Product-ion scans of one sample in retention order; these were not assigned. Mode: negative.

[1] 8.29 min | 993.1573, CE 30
{"mz": [111.0570, 123.0572, 141.0669, 182.0936, 199.1927, 201.0708, 202.0788, 203.0864, 212.1062, 266.1180, 271.1423, 283.1442, 340.7441, 342.1815],
 "intensity": [5, 4, 5, 4, 3, 16, 100, 51, 4, 4, 5, 4, 3, 3]}

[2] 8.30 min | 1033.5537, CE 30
{"mz": [123.0573, 129.0675, 141.0679, 182.0940, 200.1050, 201.0720, 202.0788, 202.1022, 203.0864, 212.1047, 240.1372, 271.1416, 283.1415, 620.3139],
 "intensity": [3, 6, 6, 6, 8, 17, 100, 5, 43, 6, 3, 3, 3, 3]}

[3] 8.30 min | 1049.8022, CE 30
{"mz": [123.0570, 129.0672, 141.0674, 182.0923, 194.0939, 199.1463, 200.1044, 201.0722, 202.0554, 202.0788, 202.1021, 203.0865, 240.1359, 324.1667, 528.4913, 540.4310, 668.5505, 676.8994],
 "intensity": [5, 5, 4, 4, 3, 3, 4, 14, 7, 100, 5, 59, 4, 3, 3, 3, 3, 3]}

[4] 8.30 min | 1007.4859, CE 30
{"mz": [123.0561, 129.0677, 141.0673, 182.0950, 200.1049, 201.0712, 202.0788, 202.1021, 203.0865, 212.1057, 240.1342, 253.1307, 283.1424, 296.8955, 675.3078, 701.3774],
 "intensity": [5, 10, 6, 5, 7, 19, 100, 5, 53, 6, 3, 5, 4, 3, 4, 3]}

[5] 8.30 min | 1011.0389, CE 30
{"mz": [111.0564, 123.0567, 129.0677, 132.9087, 141.0671, 182.0928, 200.1063, 201.0706, 202.0788, 202.1022, 203.0865, 212.1051, 253.1314, 280.1759, 283.1446, 342.1816, 715.9210, 841.0823],
 "intensity": [5, 4, 8, 3, 7, 6, 5, 15, 100, 5, 56, 6, 5, 3, 5, 3, 3, 3]}

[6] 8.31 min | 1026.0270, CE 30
{"mz": [111.0569, 123.0563, 126.8715, 129.0674, 141.0673, 182.0944, 200.1046, 201.0726, 202.0788, 202.1020, 203.0862, 212.1062, 265.1300, 283.1462, 293.1645, 311.1769, 552.7542, 704.8726],
 "intensity": [5, 4, 3, 7, 4, 5, 10, 17, 100, 5, 52, 5, 3, 5, 5, 3, 4, 3]}

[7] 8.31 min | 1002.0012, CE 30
{"mz": [111.0561, 123.0576, 129.0671, 141.0676, 182.0949, 200.1043, 201.0711, 202.0788, 202.1017, 203.0866, 212.1058, 253.1299, 283.1426, 408.1992, 443.0643, 555.7262],
 "intensity": [6, 4, 4, 5, 4, 7, 23, 100, 5, 60, 5, 4, 4, 3, 3, 3]}

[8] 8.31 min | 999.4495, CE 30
{"mz": [111.0573, 132.1050, 141.0677, 182.0942, 195.2098, 200.1050, 201.0709, 202.0788, 203.0866, 221.8996],
 "intensity": [3, 3, 4, 3, 3, 5, 15, 100, 54, 3]}

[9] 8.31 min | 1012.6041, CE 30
{"mz": [111.0569, 129.0671, 141.0673, 200.1050, 201.0708, 202.0788, 202.1019, 203.0863, 240.1336, 271.1414, 452.6672, 464.0823],
 "intensity": [3, 4, 4, 4, 17, 100, 6, 51, 3, 3, 3, 3]}

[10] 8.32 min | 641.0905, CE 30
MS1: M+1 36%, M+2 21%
{"mz": [94.9976, 201.0711, 202.0788, 202.1022, 203.0866, 428.4658],
 "intensity": [6, 20, 100, 6, 50, 3]}

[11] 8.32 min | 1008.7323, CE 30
{"mz": [123.0564, 182.0947, 201.0714, 202.0788, 202.1020, 203.0861, 240.1368, 271.1443, 452.6662, 470.2788, 920.7300],
 "intensity": [3, 4, 18, 100, 6, 57, 3, 4, 3, 3, 3]}

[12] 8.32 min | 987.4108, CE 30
{"mz": [201.0709, 202.0788, 202.1023, 203.0862],
 "intensity": [17, 100, 5, 46]}

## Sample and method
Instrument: Thermo Orbitrap Exploris 120
Preparation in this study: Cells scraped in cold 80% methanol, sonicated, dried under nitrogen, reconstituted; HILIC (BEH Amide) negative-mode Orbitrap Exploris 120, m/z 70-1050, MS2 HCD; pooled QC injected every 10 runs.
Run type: pooled QC
This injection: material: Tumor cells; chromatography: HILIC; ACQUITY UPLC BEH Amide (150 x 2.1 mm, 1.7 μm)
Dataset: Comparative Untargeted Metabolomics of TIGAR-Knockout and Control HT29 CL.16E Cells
